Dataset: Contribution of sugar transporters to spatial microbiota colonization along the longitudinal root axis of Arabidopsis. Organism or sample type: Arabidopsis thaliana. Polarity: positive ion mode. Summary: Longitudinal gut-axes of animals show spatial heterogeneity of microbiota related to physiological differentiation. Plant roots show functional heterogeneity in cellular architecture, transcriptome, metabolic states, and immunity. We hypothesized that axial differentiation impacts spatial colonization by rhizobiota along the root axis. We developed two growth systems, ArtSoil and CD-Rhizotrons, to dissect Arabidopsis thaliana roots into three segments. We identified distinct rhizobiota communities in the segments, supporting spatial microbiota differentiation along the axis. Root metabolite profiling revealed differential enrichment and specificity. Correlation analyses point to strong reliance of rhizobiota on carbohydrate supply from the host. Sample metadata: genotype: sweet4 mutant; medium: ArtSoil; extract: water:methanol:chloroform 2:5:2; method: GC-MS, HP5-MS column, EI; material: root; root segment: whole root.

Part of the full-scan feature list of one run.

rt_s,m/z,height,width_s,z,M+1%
796,186.1,1.3e5,2,1,15
796,155.0,1.3e5,2,1,20
796,171.0,4.7e4,2,1,14
796,146.1,3.9e4,2,-,-
796,101.0,3.3e4,2,-,-
805,117.0,2.2e4,2,1,17
811,217.1,4.0e4,2,-,-
811,333.1,2.3e4,2,-,-
811,292.1,2.1e4,2,-,-
811,103.0,2.1e4,2,1,13
811,205.1,3.3e4,2,1,19
812,299.1,3.0e4,2,1,24
812,357.1,2.8e4,1,1,26
813,156.1,5.2e5,2,1,15
813,155.1,2.3e5,2,-,-
813,245.1,1.6e5,2,1,21
813,75.0,9.0e4,3,-,-
813,131.0,4.6e4,2,-,-
813,128.1,4.2e4,2,-,-
813,229.1,2.9e4,2,-,-
813,145.1,2.7e4,2,-,-
813,126.0,2.5e4,2,-,-
813,100.0,2.2e4,2,-,-
813,139.1,2.2e4,2,-,-
813,227.1,2.1e4,2,-,-
813,114.1,2.0e4,2,-,-
813,204.1,1.8e4,2,-,-
813,230.1,1.7e4,2,-,-
813,116.0,1.5e4,2,-,-
813,115.0,1.4e4,2,-,-
814,73.1,2.8e5,2,1,12
814,203.1,6.5e4,2,-,-
814,347.2,3.9e4,1,1,31
814,133.0,2.5e4,2,-,-
814,301.2,1.6e4,2,-,-
814,130.1,1.6e4,2,-,-
814,273.1,1.4e4,2,1,29
814,129.0,1.8e4,2,-,-
814,232.1,3.9e4,2,1,25
814,257.1,1.8e4,2,-,-
814,217.1,3.4e5,1,1,26
814,450.2,2.9e4,1,1,37
814,191.0,2.1e4,2,1,21
814,305.1,2.0e4,2,1,31
817,292.1,1.5e4,2,1,30
821,295.1,1.6e4,2,1,25
825,292.1,2.9e4,2,1,31
825,217.1,1.7e4,2,-,-
829,77.0,4.3e4,2,-,-
829,214.1,4.3e4,2,1,17
829,121.0,3.7e4,2,1,10
829,120.0,3.3e4,2,-,-
831,334.2,1.4e4,2,1,33
838,204.1,2.0e4,2,-,-
840,273.1,1.4e5,2,1,22
840,73.1,9.7e4,2,1,10
841,347.1,3.3e4,2,1,32
841,363.2,3.1e4,2,1,30
841,375.1,3.0e4,2,1,32
841,211.0,1.9e4,2,1,18
845,258.2,4.9e4,2,1,21
845,117.0,2.2e4,4,-,-
845,285.2,1.8e4,2,1,25
846,217.1,1.4e4,2,-,-
847,118.1,2.5e4,2,-,-
847,209.1,1.9e4,2,1,20
847,224.1,1.8e4,2,1,18
857,73.1,2.6e5,2,1,10
857,173.0,1.8e5,2,1,15
857,157.0,1.3e5,2,1,14
857,316.1,1.1e5,2,1,25
857,129.0,4.7e4,2,-,-
857,290.1,2.9e4,2,1,27
857,133.0,2.7e4,2,-,-
857,231.1,2.1e4,2,-,-
857,117.0,2.1e4,2,1,15
857,89.0,1.9e4,2,1,13
857,103.0,1.8e4,2,1,15
857,245.1,7.0e4,2,-,-
857,246.1,2.9e4,2,-,-
857,143.0,1.4e4,2,1,19
863,221.1,1.4e4,2,1,24
866,129.0,2.1e4,2,-,-
866,228.1,3.7e4,2,1,20
866,213.1,1.7e4,2,1,21
870,173.0,4.7e4,2,1,15
870,157.0,3.2e4,2,1,13
870,316.1,2.6e4,2,1,22
872,103.0,2.9e4,2,1,12
872,217.1,3.4e4,2,-,-
872,307.2,2.6e4,2,1,29
875,205.1,3.9e4,2,1,20
875,275.1,2.4e4,2,1,29
875,219.1,1.9e4,2,-,-
875,292.1,1.9e4,2,1,32
875,247.1,1.7e4,2,1,25
875,129.0,1.5e4,2,-,-
875,217.1,5.1e4,3,1,23
875,103.0,2.6e4,3,1,12
875,157.0,1.6e4,2,-,-
875,73.1,2.2e5,2,1,10
875,261.1,2.9e4,2,1,29
875,133.0,1.7e4,2,-,-
876,331.2,1.9e5,1,1,29
876,188.1,6.6e4,2,-,-
876,187.1,5.0e4,2,-,-
876,243.1,4.3e4,2,1,25
876,100.0,4.1e4,2,-,-
876,189.1,4.1e4,2,-,-
876,201.1,2.8e4,1,-,-
876,171.1,2.1e4,2,-,-
876,146.1,2.0e4,2,-,-
876,173.0,1.7e4,2,-,-
876,245.1,1.5e4,2,-,-
876,130.0,1.5e4,2,-,-
876,431.2,4.8e4,2,1,42
876,446.2,4.4e4,2,1,43
876,316.1,2.1e4,2,-,-
876,357.1,1.6e4,2,1,40
877,307.2,2.0e4,3,1,31
878,518.3,1.7e4,2,1,45
881,191.1,2.2e4,3,-,-
882,204.1,2.1e5,2,-,-
882,133.0,5.6e4,2,-,-
885,73.1,5.9e5,2,1,9
885,217.1,3.0e5,2,1,23
885,103.0,1.4e5,2,1,10
885,129.1,1.1e5,2,-,-
885,117.0,9.1e4,2,1,10
885,133.0,7.2e4,2,1,17
885,191.1,4.1e4,2,1,19
885,89.0,3.1e4,2,1,11
885,201.1,2.7e4,2,-,-
885,130.1,2.4e4,2,-,-
885,274.1,2.3e4,2,1,32
885,163.0,1.8e4,2,1,15
885,221.1,1.7e4,2,-,-
885,319.2,9.1e5,2,1,30
885,205.1,6.6e5,2,1,20
885,147.1,5.2e5,2,1,16
885,160.1,3.5e5,2,1,17
885,157.0,1.2e5,2,1,18
885,229.1,8.7e4,2,-,-
885,189.1,7.0e4,2,-,-
885,307.2,3.8e4,2,1,28
885,291.1,3.7e4,2,-,-
885,231.1,3.6e4,2,-,-
885,305.1,3.3e4,2,-,-
885,277.1,3.1e4,2,-,-
885,131.0,2.8e4,3,-,-
885,364.2,2.7e4,2,-,-
885,230.1,2.5e4,2,-,-
885,216.1,2.1e4,2,-,-
885,262.1,2.1e4,2,1,26
885,233.1,1.9e4,2,-,-
885,190.1,1.9e4,2,-,-
885,306.1,1.5e4,2,-,-
885,143.0,1.5e4,2,-,-
885,100.0,1.4e4,2,-,-
888,174.1,3.0e4,2,1,21
888,156.1,1.8e4,2,-,-
888,317.2,1.8e4,2,1,35
894,73.1,1.2e5,2,1,10
894,103.0,3.8e4,2,1,12
894,157.1,1.9e4,2,1,19
894,133.0,1.8e4,2,-,-
894,319.2,1.3e5,2,1,30
894,205.1,1.0e5,2,1,20
894,160.1,4.5e4,2,-,-
894,217.1,4.3e4,2,-,-
894,129.0,2.0e4,2,-,-
894,117.0,1.5e4,3,1,15
897,218.1,4.3e4,2,1,22
904,374.1,3.7e4,2,1,31
920,204.1,4.6e4,2,1,25
920,191.1,2.4e4,2,1,20
920,217.1,1.9e4,2,-,-
931,117.0,1.4e4,3,-,-
932,286.2,2.6e4,2,1,26
933,73.1,9.3e4,3,1,10
933,217.1,5.1e4,2,1,24
933,103.0,2.2e4,2,1,10
933,292.1,6.8e4,2,1,29
933,319.2,4.3e4,2,1,34
933,205.1,4.1e4,2,1,22
933,305.1,3.1e4,2,1,29
933,333.1,2.5e4,2,1,33
938,69.1,4.6e4,2,-,-
938,97.1,2.6e4,2,-,-
938,72.1,1.5e4,2,-,-
938,313.3,6.8e5,2,1,25
938,117.0,5.8e5,2,1,10
938,73.1,3.6e5,2,1,11
938,132.0,3.0e5,2,-,-
938,75.0,2.6e5,2,1,8
938,129.0,2.3e5,2,1,14
938,145.1,1.9e5,2,1,13
938,131.0,9.1e4,2,-,-
938,328.3,6.5e4,2,1,26
938,133.0,6.5e4,2,-,-
